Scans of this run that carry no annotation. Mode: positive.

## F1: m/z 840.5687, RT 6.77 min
x = { 545.3394,544.3345,544.0699,542.3265,486.2651,485.2628,339.2867,184.0743,146.9812,104.1057 };
I = { 40,100,6,14,13,57,9,15,24,11 };

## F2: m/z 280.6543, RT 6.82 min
x = { 216.9770,198.9660,190.9646,184.0722,172.9524,154.9483,125.0009,112.9934,104.1087,95.0856 };
I = { 33,21,24,100,17,14,25,15,48,15 };

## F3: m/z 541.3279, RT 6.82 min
x = { 504.3444,486.2765,485.2664,339.2866,184.0746,146.9836,104.1075 };
I = { 5,6,100,5,4,10,89 };

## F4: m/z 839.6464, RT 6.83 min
x = { 545.3399,544.3345,524.3554,523.3521,522.3536,504.3273,485.2632,184.0720,104.1089 };
I = { 8,19,9,32,100,5,8,33,24 };

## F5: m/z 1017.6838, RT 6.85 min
x = { 1017.6748,545.3406,544.3356,523.3555,522.3563,522.2775,497.3370,496.3374,184.0743,104.1074 };
I = { 20,6,7,27,100,7,21,84,18,13 };

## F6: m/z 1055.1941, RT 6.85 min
x = { 1045.6924,1044.7004,1043.6974,545.3420,544.3337,524.3503,523.3520,522.3523,504.3325,104.1062 };
I = { 7,22,37,22,61,8,28,100,7,9 };

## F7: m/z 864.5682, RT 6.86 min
x = { 545.3427,544.3361,544.2397,522.3553,486.2730,485.2601,485.1845,136.0767,104.1078 };
I = { 25,100,4,5,8,29,5,6,47 };

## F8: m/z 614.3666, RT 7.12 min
x = { 441.3344,341.3040,317.2057,203.0674,191.1039,177.0920,176.0913,158.0778,141.0201,137.0591 };
I = { 88,49,16,18,22,42,36,29,17,100 };

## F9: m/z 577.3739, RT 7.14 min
x = { 466.3400,277.0711,233.0841,203.0718,191.1062,178.0948,177.0902,161.0594,151.0790,137.0600 };
I = { 11,16,11,23,34,14,62,41,8,100 };

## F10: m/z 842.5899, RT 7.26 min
x = { 548.3513,547.3602,546.3536,488.2869,487.2861,341.2996,184.0744,146.9850,104.1071 };
I = { 6,24,100,10,18,6,6,5,9 };

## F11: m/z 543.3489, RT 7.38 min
x = { 488.2861,487.2807,341.3072,146.9819,104.1082 };
I = { 7,100,6,5,51 };

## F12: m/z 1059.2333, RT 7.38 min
x = { 1049.7394,1048.8342,1048.7603,1047.7341,547.3513,546.3542,525.3693,524.3763,506.3470,184.0733 };
I = { 9,6,21,43,15,46,19,100,4,9 };

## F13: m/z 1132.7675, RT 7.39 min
x = { 546.3523,525.3731,524.3757,184.0724,104.1075 };
I = { 18,43,100,5,15 };

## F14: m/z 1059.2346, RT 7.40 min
x = { 1049.7505,1048.7388,1047.7294,548.3667,547.3548,546.3565,546.3116,526.3806,525.3757,524.3714 };
I = { 14,18,33,8,13,79,13,7,36,100 };

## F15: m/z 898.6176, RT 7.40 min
x = { 548.3648,547.3573,546.3557,488.2835,487.2816,104.1092 };
I = { 6,31,100,6,17,25 };

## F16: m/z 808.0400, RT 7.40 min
x = { 547.3616,546.3575,525.3703,524.3771,487.2851,409.1855,185.0722,184.0730,120.0866,104.1078 };
I = { 25,100,4,11,16,4,5,19,5,38 };

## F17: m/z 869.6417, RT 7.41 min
x = { 547.3588,546.3556,546.2817,524.3743,518.3376,488.2828,487.2816,187.1046,184.0707,104.1073 };
I = { 35,100,8,8,5,12,18,5,7,30 };

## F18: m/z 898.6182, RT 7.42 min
x = { 547.3597,546.3540,488.2844,487.2845,104.1080 };
I = { 28,100,5,21,18 };

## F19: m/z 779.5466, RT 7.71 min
x = { 425.2675,402.2706,401.2674 };
I = { 15,25,100 };

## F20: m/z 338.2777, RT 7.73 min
x = { 133.1016,119.0879,109.1030,107.0856,105.0697,95.0870,93.0711,91.0536,81.0707,79.0552 };
I = { 21,38,42,35,33,100,24,21,56,19 };

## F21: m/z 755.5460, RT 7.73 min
x = { 402.2704,401.2670,377.2673,184.0741 };
I = { 25,100,18,5 };

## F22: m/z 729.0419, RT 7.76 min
x = { 378.2691,377.2672,184.0714 };
I = { 15,100,13 };

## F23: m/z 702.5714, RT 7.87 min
x = { 401.2610,378.2715,377.2652,377.1945,350.2892,349.2890,348.2884,348.2185,184.0749 };
I = { 4,6,60,5,6,32,100,4,12 };

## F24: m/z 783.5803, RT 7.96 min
x = { 404.2882,403.2832,184.0741 };
I = { 24,100,17 };

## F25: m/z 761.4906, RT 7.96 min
x = { 761.4804,404.2799,403.3269,403.2789,378.3253,377.2696,377.2306,377.1422,184.1010,184.0715 };
I = { 44,10,15,22,13,12,18,14,39,100 };

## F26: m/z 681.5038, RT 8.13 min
x = { 355.2686,354.2668,353.2648,352.2340,351.2274 };
I = { 5,16,100,16,72 };

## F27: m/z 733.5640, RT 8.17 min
x = { 405.2424,404.2884,403.2863,402.2677,401.2655,354.2761,353.2613,184.0738,140.1519 };
I = { 4,37,100,7,17,5,12,63,4 };

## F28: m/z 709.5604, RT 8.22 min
x = { 380.2859,379.2822,355.2747,354.2698,353.2657 };
I = { 19,85,4,24,100 };

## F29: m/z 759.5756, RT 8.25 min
x = { 404.2865,403.2846,401.2667,185.0751,184.0738 };
I = { 16,50,7,8,100 };

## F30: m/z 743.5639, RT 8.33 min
x = { 743.5653,604.5011,603.5296,479.3187,405.2747,388.2885,385.1806,313.2593,184.0748,147.1129 };
I = { 100,7,11,12,9,10,8,9,79,12 };

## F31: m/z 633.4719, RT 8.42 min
x = { 633.4707,509.2681,458.3125,455.3568,346.2039,235.0725,157.1071,144.0658,119.0843 };
I = { 100,4,6,4,5,5,7,5,5 };

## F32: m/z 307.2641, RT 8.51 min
x = { 131.0840,121.0997,110.1080,109.1018,107.0865,105.0695,95.0866,93.0714,91.0557,81.0717 };
I = { 15,14,14,33,61,17,100,44,18,32 };

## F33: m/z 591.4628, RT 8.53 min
x = { 591.4615,322.2404,321.2401,294.2146,293.2077,222.0982,164.1558,163.0654,149.1352,147.1109 };
I = { 100,20,51,10,76,7,6,7,6,12 };

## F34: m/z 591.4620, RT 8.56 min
x = { 591.4604,533.2548,357.2452,322.2420,321.2380,294.2009,293.2085,195.1299,175.0736,136.0679 };
I = { 100,7,4,13,40,6,28,4,5,4 };

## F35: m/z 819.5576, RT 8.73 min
x = { 498.2963,481.2731,480.2762,462.2672,450.2595,355.2581,337.2516,305.2446,184.0769,126.0230 };
I = { 12,20,100,33,11,21,15,15,11,58 };

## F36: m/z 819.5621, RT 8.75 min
x = { 498.3006,481.2815,480.2809,462.2685,355.2625,337.2525,305.2446,184.0727,173.1270,126.0248 };
I = { 16,22,100,82,28,30,14,17,11,73 };

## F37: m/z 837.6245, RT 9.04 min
x = { 653.5319,578.5298,242.8511,186.0809,185.0753,184.0758,173.1405,133.0905,122.1064,119.0842 };
I = { 7,8,6,6,17,100,7,11,7,7 };

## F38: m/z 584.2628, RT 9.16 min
x = { 300.1450,299.1438,287.1398,286.1397,271.1418,269.1107,227.1200 };
I = { 15,100,4,17,4,4,8 };

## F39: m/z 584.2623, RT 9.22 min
x = { 584.2690,505.3566,504.3788,352.2369,300.1463,299.1388,286.1270,221.1526,203.1454,157.1020 };
I = { 17,10,9,7,20,100,22,7,7,8 };

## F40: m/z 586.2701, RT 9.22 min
x = { 300.1370,299.1397,286.1290,270.1129,227.1183,211.0874,209.1313,185.1286,183.1176,170.1076 };
I = { 11,100,12,7,10,7,11,6,9,6 };

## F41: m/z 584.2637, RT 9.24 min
x = { 584.2652,558.0213,504.3655,352.2419,300.1404,299.1394,287.1273,286.1310,253.1882,235.1671 };
I = { 14,7,15,9,15,100,8,27,7,6 };

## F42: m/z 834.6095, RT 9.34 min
x = { 834.6042,799.0580,774.5094,207.9966,185.0759,184.0740,175.1362,157.1240,147.1082,143.0806 };
I = { 12,6,18,11,10,100,6,6,12,7 };

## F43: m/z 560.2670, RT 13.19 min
x = { 560.2619,558.5944,393.9937,258.8175,206.8954,128.9978,124.0850 };
I = { 100,4,4,5,4,5,5 };

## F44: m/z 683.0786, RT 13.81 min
x = { 623.0523,622.0359,621.9462,540.0307,258.1001,215.1311,175.1202,164.1142,147.1182,86.1002 };
I = { 11,100,12,7,6,7,6,7,11,6 };

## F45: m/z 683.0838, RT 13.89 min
x = { 624.0287,623.0235,622.0341,540.0244,539.9543,536.8062,449.0615,317.1209,247.1931,201.1174 };
I = { 5,14,100,13,4,5,5,5,5,5 };

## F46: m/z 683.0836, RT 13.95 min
x = { 623.0368,622.0264,586.9197,542.0201,540.0034,394.0827,254.8803,215.1478,84.9610 };
I = { 15,100,5,4,12,5,5,5,5 };

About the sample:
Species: Mus musculus
Acquired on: maXis
Sample: treatment: gavage of Tyrosocholic acid; material: ileum; background: antibiotic treated (ampicillin, vancomycin, neomycin, metronidazole); method: C18 reverse phase, ESI positive, maXis Impact HD; extract: methanol-water (7:3); health: healthy
Title: Antibiotic Mice All Tissue
Tags: Antibiotics, Bile Acids, Mice tissue
